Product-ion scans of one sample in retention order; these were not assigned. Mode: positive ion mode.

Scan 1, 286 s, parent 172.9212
> 152.037,357
> 154.026,330
> 158.004,10000
> 158.088,701
> 159.104,385
> 164.862,604

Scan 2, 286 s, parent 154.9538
> 154.001,1774
> 154.061,652
> 154.118,591
> 154.127,273
> 154.941,334
> 154.967,319
> 154.989,10000
> 155.071,819
> 155.084,394
> 155.092,424
> 155.108,652
> 155.123,319
> 155.162,334

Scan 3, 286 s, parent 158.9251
> 153.854,10000

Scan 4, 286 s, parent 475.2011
> 151.110,4306
> 195.090,3694
> 226.932,3694
> 236.138,5386
> 298.858,4614
> 305.095,4002
> 315.052,5078
> 327.191,3846
> 343.885,3694
> 347.103,6769
> 352.709,4306
> 392.877,5230
> 394.103,4770
> 395.017,3539
> 418.742,4002
> 427.230,8309
> 438.220,4614
> 457.239,10000

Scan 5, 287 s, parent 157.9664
> 155.975,10000

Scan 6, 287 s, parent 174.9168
> 155.081,600
> 158.002,10000
> 158.115,307
> 158.962,1258
> 159.009,746
> 159.069,307
> 159.114,351

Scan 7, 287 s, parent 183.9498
> 150.134,7357
> 165.921,7357
> 167.047,10000
> 168.145,7735
> 178.991,5659
> 179.997,5659

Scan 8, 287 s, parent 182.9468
> 155.088,4157
> 156.981,4157
> 165.130,4607
> 167.143,10000
> 177.805,3933

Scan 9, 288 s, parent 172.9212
> 154.991,591
> 155.091,621
> 155.988,835
> 157.097,509
> 158.003,10000
> 158.957,795
> 158.986,957
> 159.012,631
> 159.072,530

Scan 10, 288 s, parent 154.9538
> 153.076,10000

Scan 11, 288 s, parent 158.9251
> 157.088,7918
> 157.095,10000

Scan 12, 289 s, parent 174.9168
> 153.054,342
> 154.090,342
> 155.976,314
> 156.136,328
> 158.003,10000
> 158.051,670
> 158.965,301
> 159.115,969
> 161.099,826
> 162.104,442

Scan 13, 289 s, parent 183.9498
> 155.083,10000
> 163.068,7318
> 165.923,7318
> 176.086,9760

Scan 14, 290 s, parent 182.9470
> 153.090,7776
> 165.056,10000
> 167.018,5416
> 172.823,4167

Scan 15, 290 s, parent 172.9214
> 152.055,390
> 157.097,305
> 158.002,10000
> 159.102,477
> 159.113,634

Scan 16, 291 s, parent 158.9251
> 154.990,10000
> 157.089,8333

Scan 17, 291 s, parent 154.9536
> 153.991,551
> 154.000,1837
> 154.124,482
> 154.874,413
> 154.960,919
> 154.979,2148
> 154.990,10000
> 155.066,413
> 155.091,2067
> 155.105,436
> 155.120,528

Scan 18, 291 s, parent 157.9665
> 156.999,124
> 157.052,71
> 157.061,68
> 157.080,68
> 157.088,184
> 157.108,222
> 157.114,105
> 157.995,933
> 158.004,3748
> 158.012,712
> 158.040,68
> 158.096,10000
> 158.124,68
> 158.148,68
> 158.156,166

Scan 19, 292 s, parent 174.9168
> 155.079,333
> 157.097,305
> 158.004,10000
> 158.966,1082
> 161.087,388
> 170.803,319
> 173.038,305

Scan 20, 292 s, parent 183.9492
> 155.088,10000
> 158.952,8044
> 159.023,7607

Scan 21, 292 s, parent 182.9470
> 151.071,6102
> 154.080,5595
> 155.088,7288
> 159.962,4917
> 162.062,6102
> 165.052,10000
> 178.993,5761

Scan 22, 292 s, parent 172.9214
> 154.087,488
> 157.994,1919
> 158.004,10000
> 158.093,1200
> 158.963,468
> 169.910,671

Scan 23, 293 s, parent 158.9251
> 158.003,5732
> 158.097,10000
> 158.156,431
> 158.954,129
> 158.963,233
> 159.009,123
> 159.025,129
> 159.095,1277
> 159.104,1163
> 159.120,1214
> 159.164,307

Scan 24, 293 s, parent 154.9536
> 151.095,10000

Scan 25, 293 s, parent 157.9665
> 156.972,233
> 157.001,317
> 157.053,89
> 157.063,161
> 157.079,106
> 157.086,80
> 157.103,414
> 157.116,114
> 158.001,5161
> 158.033,140
> 158.095,10000
> 158.117,287
> 158.146,95
> 158.158,372

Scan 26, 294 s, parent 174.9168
> 153.042,408
> 154.076,450
> 155.017,394
> 156.969,309
> 158.002,10000
> 158.097,592
> 158.959,1646
> 159.003,886

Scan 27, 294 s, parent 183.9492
> 155.088,3882
> 156.087,4329
> 159.967,10000
> 164.161,5673
> 165.171,4477
> 166.096,5226
> 167.014,5673
> 178.987,5523

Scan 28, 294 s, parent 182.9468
> 151.075,2203
> 153.007,1487
> 153.047,1433
> 154.961,2424
> 162.066,3305
> 164.160,10000
> 164.171,4718
> 165.093,1872
> 170.119,2920

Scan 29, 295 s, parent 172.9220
> 151.940,604
> 153.038,507
> 155.029,604
> 156.021,507
> 157.084,870
> 157.106,507
> 158.001,10000
> 158.010,8149
> 158.107,652
> 158.958,1570
> 159.016,797
> 170.833,773

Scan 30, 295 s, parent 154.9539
> 153.997,2502
> 154.066,356
> 154.077,1187
> 154.125,407
> 154.159,559
> 154.991,10000
> 155.041,356
> 155.078,331
> 155.087,1577
> 155.104,6138
> 155.128,446
> 155.137,356
> 155.152,382
> 155.158,296

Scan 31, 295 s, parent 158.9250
> 149.988,5000
> 155.066,10000
> 156.081,3600

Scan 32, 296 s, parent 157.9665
> 156.958,91
> 156.989,78
> 157.006,143
> 157.056,104
> 157.064,126
> 157.077,169
> 157.086,329
> 157.095,260
> 157.108,558
> 157.132,91
> 158.003,5610
> 158.042,104
> 158.096,10000
> 158.150,290

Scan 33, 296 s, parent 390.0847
> 157.098,5748
> 207.916,7223
> 258.887,5599
> 261.167,9140
> 279.128,4421
> 279.163,5157
> 280.961,5897
> 283.834,5306
> 289.799,5748
> 309.332,4421
> 309.845,4864
> 331.112,4421
> 341.825,7368
> 352.131,7517
> 352.195,7959
> 366.399,5599
> 371.202,10000
> 373.153,6190

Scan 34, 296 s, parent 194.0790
> 151.956,548
> 151.979,3302
> 152.957,492
> 152.964,1731
> 152.999,913
> 153.012,678
> 153.028,503
> 153.037,771
> 153.947,1572
> 153.958,2840
> 153.978,961
> 154.966,7680
> 154.989,7368
> 155.973,10000
> 156.013,637
> 156.974,1965
> 178.988,508
> 179.991,547

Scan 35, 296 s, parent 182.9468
> 151.081,4799
> 164.163,7598
> 169.025,7799
> 178.989,10000

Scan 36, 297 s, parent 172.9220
> 157.082,471
> 157.982,451
> 158.003,10000
> 158.957,451
> 159.075,588
> 159.098,471

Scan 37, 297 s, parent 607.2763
> 215.044,4000
> 293.134,6335
> 319.896,7502
> 353.075,4167
> 357.960,3835
> 358.876,4000
> 371.725,10000
> 395.169,4000
> 395.762,4665
> 401.976,5000
> 435.289,3667
> 447.670,3835
> 468.089,5167
> 500.267,3835
> 547.333,4833
> 565.344,4665
> 581.589,4665
> 607.282,8167

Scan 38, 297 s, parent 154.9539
> 153.000,10000

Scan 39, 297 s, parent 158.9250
> 155.971,10000

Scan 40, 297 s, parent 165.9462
> 155.974,10000

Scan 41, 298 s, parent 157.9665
> 155.160,10000

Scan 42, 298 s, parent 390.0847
> 167.036,3162
> 178.921,4081
> 197.966,4183
> 245.181,3673
> 252.042,2958
> 264.059,4183
> 272.183,2856
> 274.034,5712
> 278.977,7652
> 290.186,10000
> 292.858,4081
> 294.107,3162
> 296.320,2958
> 335.131,2856
> 343.078,3673
> 351.153,3264
> 351.230,4081
> 371.209,7141

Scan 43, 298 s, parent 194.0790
> 151.978,2691
> 151.986,1379
> 152.037,586
> 152.962,756
> 152.978,1681
> 152.990,430
> 153.012,1010
> 153.952,1260
> 153.960,1761
> 153.974,556
> 154.962,4136
> 154.972,2843
> 154.990,8350
> 155.973,10000
> 156.966,2167
> 179.988,785
> 179.996,443

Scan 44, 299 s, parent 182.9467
> 155.108,3610
> 165.055,10000
> 165.993,4186

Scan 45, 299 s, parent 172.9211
> 153.038,422
> 155.083,347
> 155.088,955
> 157.104,449
> 158.003,10000
> 158.957,585
> 159.115,517
> 160.092,313
> 160.108,327
> 170.094,449

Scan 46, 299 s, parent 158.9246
> 149.990,10000
> 154.954,4256

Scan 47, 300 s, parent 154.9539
> 153.994,335
> 154.004,476
> 154.017,405
> 154.064,317
> 154.075,335
> 154.125,1251
> 154.984,3906
> 154.991,10000
> 155.077,352
> 155.089,776
> 155.108,1621
> 155.154,317

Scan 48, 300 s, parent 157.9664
> 156.988,98
> 157.037,319
> 157.047,98
> 157.057,122
> 157.082,299
> 157.093,337
> 157.102,481
> 158.003,7114
> 158.064,98
> 158.096,10000
> 158.117,295
> 158.144,168
> 158.152,299
> 158.162,98

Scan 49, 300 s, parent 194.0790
> 151.949,1046
> 151.973,654
> 151.982,2026
> 151.992,612
> 152.963,1369
> 152.971,712
> 153.001,1867
> 153.013,558
> 153.039,1009
> 153.955,1737
> 153.964,2320
> 153.975,725
> 154.004,894
> 154.967,7583
> 154.988,8168
> 155.975,10000
> 156.960,977
> 156.970,1281

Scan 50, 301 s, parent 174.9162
> 155.978,2036
> 157.995,10000
> 158.005,7466
> 158.070,1207
> 159.841,868
> 160.106,905
> 173.085,905

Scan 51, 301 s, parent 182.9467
> 153.008,7119
> 164.098,7970
> 165.965,5593
> 179.999,10000

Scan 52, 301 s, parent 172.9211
> 152.069,437
> 154.884,437
> 155.065,520
> 158.002,10000
> 158.957,936
> 159.004,873
> 160.109,852
> 168.076,499

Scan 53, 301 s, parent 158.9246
> 157.090,10000
> 157.137,9501

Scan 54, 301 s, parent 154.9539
> 153.960,399
> 154.001,1559
> 154.060,1084
> 154.080,856
> 154.165,418
> 154.989,10000
> 155.055,856
> 155.089,1293
> 155.110,494
> 155.142,399
> 155.153,894

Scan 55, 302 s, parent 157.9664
> 155.804,10000

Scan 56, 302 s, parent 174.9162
> 154.055,366
> 158.003,10000
> 158.101,320
> 158.962,515
> 158.970,309
> 159.101,446

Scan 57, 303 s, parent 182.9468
> 151.073,10000
> 163.037,9270
> 167.136,6829

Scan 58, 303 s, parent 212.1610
> 155.144,457
> 155.975,362
> 169.977,2276
> 170.961,364
> 170.978,641
> 171.963,546
> 172.957,10000
> 172.977,4171
> 173.963,331
> 173.977,322
> 174.956,2666

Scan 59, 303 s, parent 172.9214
> 155.080,693
> 157.039,472
> 158.004,10000
> 158.108,442
> 158.998,767
> 159.008,324
> 159.119,354
> 162.117,324

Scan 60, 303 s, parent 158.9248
> 150.032,10000

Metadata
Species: Zostera marina
Study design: Eelgrass (Zostera marina) leaf surface and whole tissue metabolites were compared across extraction methods by LC-MS/MS to understand chemical defence against epiphytic yeasts. Surface extracts were obtained by C18 adsorption or isopropanol dipping, and whole leaf extracts by methanol extraction before and after surface removal.
Preparation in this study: Extracts dissolved in MeOH:water 1:1 at 1 mg/mL, 1 uL injected on Acquity UPLC HSS T3 C18 column, water/acetonitrile formic acid gradient, Xevo G2-XS QTOF, DDA MS/MS.
Method: UPLC-QTOF DDA MS/MS, 1 uL injection
Extract: leaf surface, C18 solid-phase adsorption, methanol elution
Material: leaf
Study: Zostera 171106 CDWpeak 150-1200mz
